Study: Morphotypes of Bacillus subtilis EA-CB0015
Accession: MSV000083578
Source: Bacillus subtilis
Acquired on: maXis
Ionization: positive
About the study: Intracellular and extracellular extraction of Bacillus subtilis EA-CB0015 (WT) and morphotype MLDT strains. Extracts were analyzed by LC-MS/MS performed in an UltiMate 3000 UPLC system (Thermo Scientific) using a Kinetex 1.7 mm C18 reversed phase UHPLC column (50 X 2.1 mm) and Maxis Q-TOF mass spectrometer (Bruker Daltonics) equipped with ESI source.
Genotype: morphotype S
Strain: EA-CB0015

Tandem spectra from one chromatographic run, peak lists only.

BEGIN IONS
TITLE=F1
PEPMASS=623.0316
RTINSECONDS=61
623.0325 93
558.0157 31
541.0100 15
540.0060 100
478.9905 4
477.9887 36
475.9928 22
457.9812 6
455.9857 19
415.9722 15
413.9769 12
393.9703 22
353.9533 6
351.9582 9
331.9538 12
289.9414 7
287.9493 4
125.9939 5
END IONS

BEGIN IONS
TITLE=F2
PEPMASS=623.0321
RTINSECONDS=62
623.0320 81
558.0150 37
541.0085 14
540.0056 100
477.9891 40
475.9922 24
457.9842 6
455.9861 23
415.9719 18
413.9756 17
395.9641 6
393.9690 23
353.9526 6
351.9588 10
333.9483 6
331.9521 13
291.9395 6
289.9439 8
END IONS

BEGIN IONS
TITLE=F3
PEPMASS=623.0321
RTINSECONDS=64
623.0339 88
558.0178 32
541.0065 11
540.0069 100
478.9856 5
477.9902 40
475.9933 22
457.9848 7
455.9863 20
415.9725 14
413.9768 16
393.9701 23
353.9547 6
351.9594 9
331.9534 13
290.9265 5
289.9430 7
287.9485 6
END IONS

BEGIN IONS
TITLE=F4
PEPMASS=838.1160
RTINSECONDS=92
655.9518 5
655.5697 4
644.0037 26
624.0305 5
623.0519 12
623.0244 9
622.0288 100
603.0100 5
562.5623 4
549.1246 5
540.0048 7
355.1275 4
233.0956 4
217.0959 30
145.0880 5
144.0806 22
END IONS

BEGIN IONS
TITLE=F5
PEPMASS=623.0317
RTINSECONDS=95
623.0313 89
558.0165 34
541.0098 12
540.0056 100
478.9866 5
477.9891 42
475.9927 25
457.9804 7
455.9870 22
415.9704 14
413.9756 14
395.9655 5
393.9702 23
353.9539 5
351.9583 9
331.9532 11
290.9270 5
289.9414 7
END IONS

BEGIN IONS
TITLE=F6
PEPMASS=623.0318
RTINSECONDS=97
623.0309 87
558.0163 33
541.0090 11
540.0047 100
478.9881 5
477.9884 35
475.9930 21
457.9806 6
455.9856 21
415.9714 15
413.9754 14
395.9646 4
393.9681 23
351.9578 7
331.9522 13
291.9408 4
289.9424 6
287.9466 5
END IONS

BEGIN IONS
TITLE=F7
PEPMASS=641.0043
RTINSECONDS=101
637.9812 8
622.0460 6
617.9615 5
603.0191 9
602.0236 100
582.0238 13
540.0356 6
530.0419 6
401.1606 5
387.1348 5
356.9641 5
353.9524 5
310.9873 5
271.1376 7
216.1310 5
203.9791 6
203.1052 5
143.0748 5
END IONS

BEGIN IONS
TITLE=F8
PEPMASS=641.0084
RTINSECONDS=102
621.9795 6
603.0262 15
602.0204 100
601.9352 11
547.0965 6
542.0239 7
540.0052 10
519.0149 6
518.0073 7
419.1714 6
391.1363 5
384.9742 6
351.3179 6
345.9685 6
322.8489 6
279.1616 6
239.9596 6
128.0772 6
END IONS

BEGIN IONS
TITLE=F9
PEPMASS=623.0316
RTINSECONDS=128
623.0314 82
558.0165 32
541.0087 11
540.0047 100
477.9877 40
475.9926 23
457.9814 7
455.9858 21
415.9716 16
413.9749 15
393.9695 26
353.9549 5
351.9575 8
331.9527 11
290.9265 5
289.9417 6
287.9485 5
269.9363 5
END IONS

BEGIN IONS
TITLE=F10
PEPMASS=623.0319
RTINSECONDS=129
623.0319 90
558.0152 37
541.0090 12
540.0055 100
478.9847 5
477.9877 39
475.9920 22
457.9820 7
455.9860 19
415.9711 15
413.9755 16
393.9699 24
353.9535 6
351.9603 9
331.9519 12
289.9416 6
287.9473 5
269.9384 5
END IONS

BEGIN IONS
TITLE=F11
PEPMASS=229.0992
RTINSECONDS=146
203.1644 6
195.0621 5
186.0234 10
185.9218 5
185.0945 5
184.1004 14
183.0923 100
182.0840 10
167.0811 7
158.1031 5
152.0504 5
146.0616 6
136.0957 5
130.0688 7
129.1064 14
123.0995 6
118.0355 8
109.0795 7
END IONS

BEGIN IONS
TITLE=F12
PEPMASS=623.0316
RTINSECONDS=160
623.0322 97
558.0162 36
541.0056 12
540.0057 100
478.9891 5
477.9877 43
475.9920 25
457.9839 6
455.9863 21
415.9709 14
413.9766 17
395.9645 5
393.9683 25
351.9590 10
331.9517 13
290.9252 5
289.9423 10
287.9479 5
END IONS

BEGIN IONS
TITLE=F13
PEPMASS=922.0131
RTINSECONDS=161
922.0162 100
855.3311 2
811.5331 2
789.9852 1
785.7554 2
713.9821 2
677.9837 3
657.3853 2
643.9996 2
523.1783 2
499.1724 2
431.1660 2
330.1942 1
303.1247 1
301.0726 13
211.1052 1
191.0394 2
189.0562 2
END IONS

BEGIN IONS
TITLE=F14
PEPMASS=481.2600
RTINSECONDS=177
481.2602 100
468.2016 3
396.2050 4
326.0839 3
309.1731 3
290.1140 4
288.1436 3
268.1172 4
257.0822 3
231.0936 3
176.0776 3
156.0831 5
155.0862 4
154.0825 3
148.0433 3
120.0799 3
111.0797 3
110.0763 5
END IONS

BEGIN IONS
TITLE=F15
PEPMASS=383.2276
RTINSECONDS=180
341.2206 12
253.0650 8
244.1673 27
227.1560 13
226.1547 91
211.1513 9
201.1237 100
197.0904 9
192.1015 10
169.1373 29
156.1048 11
141.1042 10
133.0631 7
129.1071 39
129.0863 12
126.0538 7
116.0740 10
98.0671 12
END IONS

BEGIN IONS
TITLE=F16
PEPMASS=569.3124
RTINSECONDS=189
569.3112 100
499.1371 5
451.2236 5
425.1762 5
326.1980 4
283.0456 5
273.0923 5
257.1918 4
252.1262 5
246.1149 6
245.1082 9
229.1552 8
227.1007 4
211.1420 10
199.1081 5
184.0295 5
183.1470 7
115.0878 4
END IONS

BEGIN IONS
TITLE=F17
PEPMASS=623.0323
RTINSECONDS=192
623.0311 86
559.0167 5
558.0158 35
541.0046 11
540.0046 100
478.9826 5
477.9883 40
475.9906 24
457.9785 7
455.9854 20
415.9707 15
413.9756 15
393.9691 22
351.9598 11
331.9518 12
291.9383 4
289.9402 7
287.9485 4
END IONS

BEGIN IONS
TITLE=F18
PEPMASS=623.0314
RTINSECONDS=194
623.0320 86
558.0153 32
541.0088 11
540.0051 100
478.9873 6
477.9884 37
475.9919 23
457.9826 8
455.9851 21
415.9706 14
413.9738 15
393.9684 23
373.9619 4
353.9536 5
351.9594 10
331.9519 13
289.9424 7
287.9448 4
END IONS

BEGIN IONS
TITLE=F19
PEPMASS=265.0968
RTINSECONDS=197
265.0966 100
248.0925 10
247.0849 40
235.0911 10
220.0957 6
219.0906 24
208.0965 11
207.0886 35
206.0833 84
185.0702 12
167.0644 6
END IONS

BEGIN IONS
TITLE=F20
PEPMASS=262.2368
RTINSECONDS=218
244.2188 10
201.2022 21
200.1993 100
174.9981 4
146.1211 8
146.0615 4
144.0848 4
102.0962 18
END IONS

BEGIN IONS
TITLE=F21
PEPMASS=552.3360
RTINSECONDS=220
373.2742 6
372.2724 8
355.2685 19
355.2308 4
354.2609 64
352.2472 6
336.2463 22
309.2603 4
268.1815 4
251.1938 8
217.1958 13
189.1672 4
147.1209 5
135.1196 5
120.0680 100
120.0349 5
109.1045 6
102.0590 19
END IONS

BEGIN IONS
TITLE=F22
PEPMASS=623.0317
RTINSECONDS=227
623.0318 89
558.0165 35
541.0098 14
540.0054 100
477.9884 40
475.9915 23
457.9809 8
455.9870 21
415.9711 16
413.9761 15
395.9657 5
393.9703 22
373.9615 5
353.9539 5
351.9590 10
331.9524 12
289.9422 8
125.9936 5
END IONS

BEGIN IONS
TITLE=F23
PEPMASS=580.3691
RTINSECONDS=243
414.2936 5
383.2867 14
382.2874 26
380.2884 9
364.2931 6
364.2710 6
336.2918 12
336.2380 6
307.9552 4
279.2319 9
267.8916 5
263.2358 7
199.1700 5
187.0671 5
159.0954 4
146.0580 5
120.0673 100
102.0610 21
END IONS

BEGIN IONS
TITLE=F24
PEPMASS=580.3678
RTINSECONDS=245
398.2921 10
383.3036 8
382.2887 47
376.1995 6
364.2799 21
358.2061 6
336.2882 9
282.1103 7
279.2385 7
245.2268 10
197.1550 6
187.1486 7
179.1771 7
166.0860 6
121.0723 15
120.0678 100
120.0344 10
102.0577 23
END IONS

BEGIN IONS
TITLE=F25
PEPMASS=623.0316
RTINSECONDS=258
623.0316 91
558.0161 32
541.0076 11
540.0051 100
478.9847 6
477.9882 40
475.9922 25
457.9812 6
455.9856 21
415.9688 15
413.9753 16
393.9690 25
353.9533 5
351.9592 9
331.9531 14
290.9254 5
289.9426 8
287.9447 5
END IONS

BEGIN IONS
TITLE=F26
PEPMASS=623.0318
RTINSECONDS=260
623.0322 100
558.0159 31
541.0056 13
540.0052 99
478.9879 5
477.9878 40
475.9925 24
457.9802 5
455.9877 21
415.9715 15
413.9753 14
393.9684 22
373.9628 4
351.9596 10
331.9514 10
289.9412 7
287.9458 5
269.9358 5
END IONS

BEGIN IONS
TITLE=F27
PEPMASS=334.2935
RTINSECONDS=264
334.2934 53
273.2614 17
272.2563 100
228.2340 21
184.2072 9
146.1182 15
132.1049 14
106.0553 5
END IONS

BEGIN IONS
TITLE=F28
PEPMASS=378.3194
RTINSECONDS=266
378.3154 76
346.1927 8
331.2158 13
328.1882 6
316.2846 40
273.2596 21
272.2561 100
272.2110 7
228.2330 5
210.2209 10
205.0103 5
193.0927 5
190.1492 5
189.0209 5
184.2127 13
176.1282 6
147.1171 6
132.1041 13
END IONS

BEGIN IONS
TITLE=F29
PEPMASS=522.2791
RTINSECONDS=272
409.2750 11
392.1505 17
313.2509 12
299.1370 25
278.1147 34
264.1006 11
261.0875 13
250.1166 20
233.0913 26
212.1031 39
209.1928 21
209.0863 15
208.1067 12
185.2099 15
184.2064 71
147.0451 15
136.0770 100
107.0524 15
END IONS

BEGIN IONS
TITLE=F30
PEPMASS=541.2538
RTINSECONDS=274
541.2534 100
533.7425 4
533.2442 11
532.7435 20
532.2441 13
527.2510 5
526.7537 3
526.2509 7
524.2377 3
523.7408 4
523.2406 5
518.7428 2
518.2328 2
517.7402 3
511.2559 2
510.7416 3
461.7250 2
136.0751 3
END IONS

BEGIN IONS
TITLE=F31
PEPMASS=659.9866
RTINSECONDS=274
658.3457 100
640.3292 13
598.3516 6
597.3511 7
596.3434 22
558.3282 6
557.2979 14
540.3088 8
539.2757 14
438.2700 6
396.2753 9
378.2596 13
376.3005 5
360.2514 5
356.2952 4
334.2687 6
303.0714 23
142.0428 9
END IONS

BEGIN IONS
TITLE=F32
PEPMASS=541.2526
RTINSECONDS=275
541.2540 100
533.2454 8
532.7430 25
532.2492 12
527.7611 4
527.2555 4
526.7526 4
526.2497 8
524.2307 6
523.7405 7
523.2393 3
518.2469 3
517.2415 2
510.2343 2
475.7281 2
402.7031 3
136.0784 3
120.0696 2
END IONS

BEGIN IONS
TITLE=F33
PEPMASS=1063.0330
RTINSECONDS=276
1063.0299 20
1044.5679 5
1043.5847 7
964.2178 4
838.2546 4
658.3306 5
638.7183 5
558.3303 5
542.7552 5
542.2678 8
541.7507 21
541.2543 100
532.7549 6
378.0934 5
281.1178 5
END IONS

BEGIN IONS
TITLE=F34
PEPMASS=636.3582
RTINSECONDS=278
357.2828 13
356.2755 75
339.2695 4
338.2670 16
237.2172 10
178.0207 4
123.1212 5
121.0706 11
120.0686 100
106.0451 4
102.0599 15
END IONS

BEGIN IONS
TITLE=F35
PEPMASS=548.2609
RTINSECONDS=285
548.2612 100
540.7479 2
540.2504 8
539.7516 17
539.2599 9
534.7664 2
534.2626 4
533.7606 2
533.2552 4
531.2390 4
530.7415 6
530.2480 4
526.2624 2
525.7532 3
525.2522 3
524.7405 3
522.2321 2
136.0793 2
END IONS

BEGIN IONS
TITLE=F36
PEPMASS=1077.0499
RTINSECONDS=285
1077.0541 14
549.7636 5
549.2649 19
548.7614 58
548.2616 100
END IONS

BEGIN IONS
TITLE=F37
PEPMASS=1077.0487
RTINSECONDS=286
1077.0498 13
549.7599 6
549.2642 19
548.7618 63
548.2617 100
END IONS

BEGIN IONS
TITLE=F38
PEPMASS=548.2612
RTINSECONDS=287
548.2620 100
540.7463 5
540.2523 9
539.7462 14
539.2595 12
534.2545 3
533.7435 2
533.2651 4
531.2510 3
530.7438 6
525.7598 3
524.7503 3
522.2280 2
378.6815 2
370.2936 3
198.2225 3
136.0778 4
120.0679 3
END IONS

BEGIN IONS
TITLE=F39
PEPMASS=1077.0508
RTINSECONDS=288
1077.0466 14
1058.5664 5
1057.5825 10
549.7711 4
549.2554 16
548.7639 53
548.2615 100
END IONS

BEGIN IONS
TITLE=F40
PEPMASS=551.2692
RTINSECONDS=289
551.2668 9
549.7550 17
549.2573 43
548.7598 100
548.2610 82
540.7528 16
540.2665 10
539.7484 25
539.2565 12
534.2591 7
533.7525 11
531.2540 6
530.7428 7
526.2467 8
449.2461 7
436.2287 7
243.0587 6
198.2206 9
END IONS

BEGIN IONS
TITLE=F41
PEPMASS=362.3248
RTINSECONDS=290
362.3237 100
318.2957 14
300.2881 3
286.2654 3
274.2708 10
257.2684 5
256.2594 15
256.1683 3
242.2465 6
194.1396 33
176.1295 12
162.1146 2
133.1084 5
132.1047 49
120.0708 4
114.0926 7
112.0621 3
103.1008 3
END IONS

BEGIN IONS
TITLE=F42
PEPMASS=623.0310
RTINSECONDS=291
623.0316 99
559.0188 6
558.0146 32
541.0089 10
540.0048 100
478.9876 6
477.9891 38
475.9905 23
457.9808 7
455.9862 21
415.9727 14
413.9774 15
393.9715 20
353.9522 5
351.9572 8
331.9521 13
289.9411 6
287.9435 5
END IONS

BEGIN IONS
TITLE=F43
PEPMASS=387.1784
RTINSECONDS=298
385.3087 60
384.3071 79
384.2583 4
121.0684 10
106.0764 9
105.0740 100
END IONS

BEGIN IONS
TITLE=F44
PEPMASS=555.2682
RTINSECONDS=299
555.2689 100
547.7602 4
547.2604 8
546.7570 16
546.2604 12
541.7668 2
541.2667 3
540.7628 3
540.2625 5
538.7512 2
538.2523 5
537.7546 5
537.2589 3
533.2563 2
532.7622 3
532.2613 2
531.7572 3
524.7554 2
END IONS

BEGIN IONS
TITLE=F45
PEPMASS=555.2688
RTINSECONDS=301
555.2701 100
547.7758 10
547.2597 26
546.7545 23
546.2672 10
538.2480 11
532.7565 6
516.2516 7
509.7661 6
500.2540 7
468.7241 6
463.2607 8
339.7049 6
338.7128 6
328.1157 6
278.1203 5
258.0771 7
136.0766 9
END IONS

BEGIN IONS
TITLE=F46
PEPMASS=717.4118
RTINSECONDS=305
608.3116 15
607.3121 25
493.2299 9
484.3342 9
459.2627 23
458.2603 100
441.2359 26
440.2475 13
370.2578 18
361.2044 9
327.1666 14
233.1492 50
227.1228 9
226.1185 82
198.1217 9
187.1427 13
132.1048 9
115.0885 15
END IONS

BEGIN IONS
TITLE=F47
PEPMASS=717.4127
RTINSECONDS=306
608.3148 12
607.3058 29
459.2600 27
458.2603 100
441.2326 25
440.2531 20
394.1564 13
370.2613 23
343.1959 17
342.2597 10
327.1639 19
233.1486 48
227.1207 10
226.1181 99
215.1393 16
198.1210 15
132.1031 18
115.0896 37
END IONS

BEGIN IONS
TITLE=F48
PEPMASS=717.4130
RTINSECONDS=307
607.3116 22
459.2617 31
458.2610 92
441.2268 27
440.2471 12
376.1510 11
370.2543 27
361.2050 12
343.1942 17
327.1647 21
309.1546 13
233.1486 47
227.1164 12
226.1193 100
215.1393 12
198.1238 16
132.1034 12
115.0892 33
END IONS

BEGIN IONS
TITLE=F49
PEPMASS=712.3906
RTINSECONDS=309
712.3860 40
534.7744 23
526.2670 13
493.3038 16
492.2991 30
357.2516 20
356.2405 30
328.2455 35
327.1627 14
227.2169 18
227.1201 13
226.2130 42
226.1180 48
209.1883 15
172.0613 10
116.0923 13
115.0895 100
102.0599 57
END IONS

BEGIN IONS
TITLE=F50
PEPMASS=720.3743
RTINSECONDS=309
720.3691 100
698.3462 16
608.3130 7
607.3110 16
543.2530 10
542.7485 7
520.7402 10
498.2364 6
485.7058 7
459.2614 14
458.2581 32
441.2281 6
370.2613 8
327.1619 8
265.1183 7
233.1465 13
226.1179 22
115.0895 17
END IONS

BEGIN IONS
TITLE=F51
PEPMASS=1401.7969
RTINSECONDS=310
1401.8082 82
1383.8123 12
1374.8036 12
1303.7308 11
1302.7384 13
1046.5642 17
933.4804 14
932.4774 27
833.4114 18
575.3161 14
558.2966 12
398.2426 17
327.1679 19
309.1510 14
275.2745 28
274.2722 100
226.1176 46
115.0889 36
END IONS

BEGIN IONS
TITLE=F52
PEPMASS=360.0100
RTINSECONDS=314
358.3404 8
301.2939 15
300.2892 100
283.1305 7
256.2635 56
247.9351 6
211.9182 7
202.1043 11
198.2038 7
196.9811 10
191.1053 8
148.1172 10
145.0576 7
139.0203 7
132.1078 7
106.0547 7
102.0993 10
END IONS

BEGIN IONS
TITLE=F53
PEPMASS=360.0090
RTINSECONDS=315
357.3008 11
344.3096 9
310.9178 7
301.2974 11
301.1509 7
300.2874 100
296.9379 7
256.2644 45
254.9695 7
243.0535 8
187.9962 7
177.0247 10
146.1139 11
136.0118 8
132.1017 8
130.0850 28
114.0888 7
106.0541 7
END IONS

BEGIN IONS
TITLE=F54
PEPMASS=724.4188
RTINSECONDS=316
607.2984 45
551.4901 18
473.2897 16
472.2682 67
458.2590 74
384.2664 19
327.1678 25
309.1526 23
283.1528 15
247.1623 34
240.2318 37
233.1467 22
226.1183 100
215.1349 14
198.1223 18
187.1462 19
146.1174 48
115.0899 42
END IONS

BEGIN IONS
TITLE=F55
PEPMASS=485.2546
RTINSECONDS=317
477.1997 18
472.2099 30
471.7129 17
464.2010 32
463.6987 29
450.1999 23
449.6996 19
442.1945 18
441.6832 23
433.6714 16
393.1547 21
342.2619 23
240.2311 27
226.1183 19
181.0969 17
135.1194 18
115.0900 64
102.0591 100
END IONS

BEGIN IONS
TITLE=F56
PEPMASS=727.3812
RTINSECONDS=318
727.3809 100
719.3804 5
705.8636 11
705.3721 15
607.3105 10
543.2474 6
542.7504 10
520.7434 5
485.7091 5
459.2595 8
458.2587 39
441.2350 12
384.2779 7
327.1664 7
233.1469 13
226.1190 36
198.1280 5
115.0895 13
END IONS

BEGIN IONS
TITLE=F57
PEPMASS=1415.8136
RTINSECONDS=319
1415.8177 100
1388.8199 9
1387.8107 9
1316.7596 11
1047.5721 11
1046.5526 14
933.4746 22
932.4719 37
915.4536 8
904.4868 9
833.3973 8
575.3211 11
558.2916 17
370.2550 10
327.1677 13
309.1529 12
226.1179 34
115.0904 14
END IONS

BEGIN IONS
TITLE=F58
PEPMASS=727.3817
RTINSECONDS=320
727.3826 58
608.3080 15
607.3075 29
459.2642 29
458.2587 100
441.2301 33
440.2501 14
394.1564 12
384.2757 18
376.1504 11
327.1671 20
309.1540 10
233.1495 38
226.1193 88
198.1219 10
132.1060 14
115.0897 32
102.0594 19
END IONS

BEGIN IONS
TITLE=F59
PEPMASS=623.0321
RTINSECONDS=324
623.0331 70
558.0160 32
541.0081 9
540.0048 100
477.9890 37
475.9932 21
457.9848 6
455.9849 20
415.9718 12
413.9758 15
395.9632 5
393.9695 23
373.9646 5
353.9550 5
351.9576 8
331.9531 13
289.9420 6
269.9357 5
END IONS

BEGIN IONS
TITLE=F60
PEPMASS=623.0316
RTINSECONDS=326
623.0306 82
559.0200 6
558.0142 31
541.0085 12
540.0056 100
477.9881 40
475.9914 22
457.9816 6
455.9872 20
415.9715 15
413.9747 18
393.9696 24
351.9586 11
331.9526 14
290.9257 5
289.9417 7
269.9356 5
125.9944 6
END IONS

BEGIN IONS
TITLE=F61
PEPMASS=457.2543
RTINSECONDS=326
287.2460 4
286.2435 17
285.2404 100
173.0183 7
155.0105 15
98.9870 8
END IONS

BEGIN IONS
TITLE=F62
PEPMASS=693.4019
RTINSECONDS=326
622.0169 9
558.2997 19
523.4719 35
477.9956 9
454.3217 12
437.1871 18
341.2484 12
340.2480 33
327.1626 21
245.1297 11
231.0964 36
226.1186 100
214.1490 11
212.1046 14
198.1211 25
187.1384 23
115.0888 32
102.0591 27
END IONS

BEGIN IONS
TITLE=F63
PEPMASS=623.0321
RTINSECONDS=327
623.0312 88
558.0168 34
541.0063 10
540.0052 100
478.9819 5
477.9883 38
475.9925 22
457.9854 7
455.9865 21
415.9726 13
413.9759 14
395.9646 5
393.9692 22
351.9583 8
331.9512 13
329.9569 5
289.9412 6
287.9460 4
END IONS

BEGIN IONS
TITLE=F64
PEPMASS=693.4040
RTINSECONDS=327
558.2833 19
551.5088 13
523.4652 18
394.1529 14
341.2570 16
340.2448 52
327.1635 22
312.2531 14
309.1496 19
231.0995 43
227.1241 29
226.1164 100
203.1042 15
201.1241 14
198.1257 22
169.1330 21
115.0907 29
102.0582 30
END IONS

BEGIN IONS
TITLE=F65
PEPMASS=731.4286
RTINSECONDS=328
607.3043 44
473.2814 12
472.2716 18
459.2630 42
458.2570 100
441.2307 17
440.2493 13
398.2893 17
361.2100 15
343.1984 16
327.1616 16
233.1475 48
226.1196 86
215.1369 13
198.1211 15
195.0051 12
187.1432 19
115.0893 34
END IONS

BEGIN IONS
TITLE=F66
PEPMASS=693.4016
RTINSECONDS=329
607.3127 12
575.3221 21
558.2891 9
523.4706 16
454.3286 12
341.2487 10
340.2497 49
327.1644 23
312.2480 12
244.1272 11
231.0987 28
227.1186 11
226.1184 100
198.1253 30
187.1460 13
169.1344 12
115.0896 56
102.0603 30
END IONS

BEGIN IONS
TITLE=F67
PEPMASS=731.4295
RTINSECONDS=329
607.3121 33
542.7464 21
493.2328 20
472.2728 20
459.2614 26
458.2592 90
441.2365 27
394.1547 22
384.2806 17
330.1674 13
327.1645 36
233.1501 45
226.1192 100
215.1383 20
146.1215 15
132.1053 19
115.0914 50
102.0603 18
END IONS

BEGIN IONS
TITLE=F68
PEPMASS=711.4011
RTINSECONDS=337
711.4026 45
558.2916 8
535.2668 14
534.7692 17
526.2618 16
490.3236 20
355.2651 10
354.2623 52
327.1673 10
326.2708 11
309.1565 17
231.0912 9
227.1162 8
226.1187 100
198.1265 15
187.1442 8
115.0898 77
102.0596 41
END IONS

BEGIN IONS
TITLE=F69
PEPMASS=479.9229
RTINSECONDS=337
478.4069 100
477.2198 14
468.6868 15
463.6991 22
450.6955 14
450.2046 13
446.1748 15
329.3180 23
328.3246 33
318.1500 12
260.1412 17
250.1772 12
243.1416 11
243.1097 26
226.1196 23
209.0927 12
115.0882 47
102.0586 65
END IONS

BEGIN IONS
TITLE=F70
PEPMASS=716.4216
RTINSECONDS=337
608.3110 12
607.3037 25
459.2640 20
458.2580 76
441.2324 15
368.2765 15
327.1671 22
309.1552 12
233.1491 35
231.0975 16
227.1187 18
226.1173 100
198.1242 29
195.0043 12
187.1415 15
132.1062 14
115.0901 44
102.0583 23
END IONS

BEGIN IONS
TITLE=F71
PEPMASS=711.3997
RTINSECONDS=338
711.3948 34
575.3302 12
537.4900 20
526.2655 12
490.3178 28
356.2674 11
354.2598 51
330.1649 16
326.2653 16
244.1270 12
231.0986 17
229.1168 13
227.1219 17
226.1196 100
198.1243 41
187.1424 25
115.0894 72
102.0595 49
END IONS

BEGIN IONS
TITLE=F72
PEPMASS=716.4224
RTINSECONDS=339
459.2659 14
458.2613 27
384.2775 34
356.2715 17
327.1654 22
309.1552 17
268.2640 13
254.2413 24
233.1449 22
231.0993 51
227.1167 38
226.1185 100
213.0850 17
201.1241 25
198.1235 43
195.0047 30
115.0907 53
102.0597 27
END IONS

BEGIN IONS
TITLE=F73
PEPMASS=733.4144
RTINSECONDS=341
733.4174 60
724.4160 13
535.3590 11
535.2751 15
534.7742 20
534.3475 29
526.7625 17
526.2540 25
399.2929 24
398.2869 73
370.2925 44
269.2646 16
268.2621 72
226.1175 88
198.1217 18
187.1426 14
115.0896 100
102.0578 62
END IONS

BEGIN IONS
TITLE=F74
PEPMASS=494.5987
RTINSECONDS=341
475.2455 7
442.1855 5
433.1821 5
419.2137 5
402.1978 5
401.2052 19
339.2516 6
300.2628 13
299.2568 75
269.0420 17
268.2644 8
243.1123 8
195.0041 100
176.9933 36
136.0755 5
115.0893 9
109.1051 4
102.0596 15
END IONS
